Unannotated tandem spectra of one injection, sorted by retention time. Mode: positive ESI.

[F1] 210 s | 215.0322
80.058	110
112.077	145
144.078	86
152.020	129
166.042	106
167.048	102
205.038	106
213.060	94
215.034	999

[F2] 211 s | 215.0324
131.003	54
135.064	72
140.932	100
145.018	70
162.063	103
168.141	57
170.096	54
190.989	59
197.090	59
215.034	999

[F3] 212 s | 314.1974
85.028	245
123.056	174
152.140	165
181.076	178
239.041	555
240.040	212
245.052	178
285.152	233
312.110	229
314.197	999

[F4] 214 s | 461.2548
84.081	48
86.096	116
116.073	56
158.089	49
175.119	77
179.053	48
217.120	47
271.181	56
459.204	49
461.258	999

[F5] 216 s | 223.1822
135.028	73
141.966	102
153.105	113
161.083	169
161.104	93
163.034	71
176.106	229
204.107	124
205.086	79
223.183	999

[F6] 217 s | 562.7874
86.096	240
184.099	244
192.061	212
227.103	216
401.208	185
434.746	212
519.782	271
554.890	209
560.218	306
562.794	999

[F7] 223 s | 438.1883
114.092	188
136.076	608
142.086	245
187.110	168
257.115	425
288.121	194
297.105	999
420.187	297
434.530	243
438.191	260

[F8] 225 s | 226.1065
109.101	69
146.101	87
154.021	170
159.036	156
181.141	128
188.973	92
208.138	73
226.106	999

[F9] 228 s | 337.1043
146.116	143
220.072	226
238.075	163
260.134	170
291.136	218
317.144	163
327.117	170
332.160	139
335.175	182
337.107	999

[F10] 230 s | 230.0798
150.016	616
159.969	638
165.018	616
175.037	999
183.082	807
187.039	850
201.058	850
205.066	765
211.131	616
214.015	935

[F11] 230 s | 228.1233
87.099	577
97.900	843
115.046	999
116.962	777
130.052	622
140.106	599
140.148	710
148.041	777
196.014	710
209.072	599

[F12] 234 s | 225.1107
84.079	85
137.061	85
159.974	176
182.995	109
190.002	85
191.117	131
198.948	85
207.164	82
209.059	88
225.112	999

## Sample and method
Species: Mus musculus
Mass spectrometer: maXis
Preparation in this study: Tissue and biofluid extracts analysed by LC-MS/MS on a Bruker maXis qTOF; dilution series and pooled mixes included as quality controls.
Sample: material: liver; treatment: saline, Streptococcus
Data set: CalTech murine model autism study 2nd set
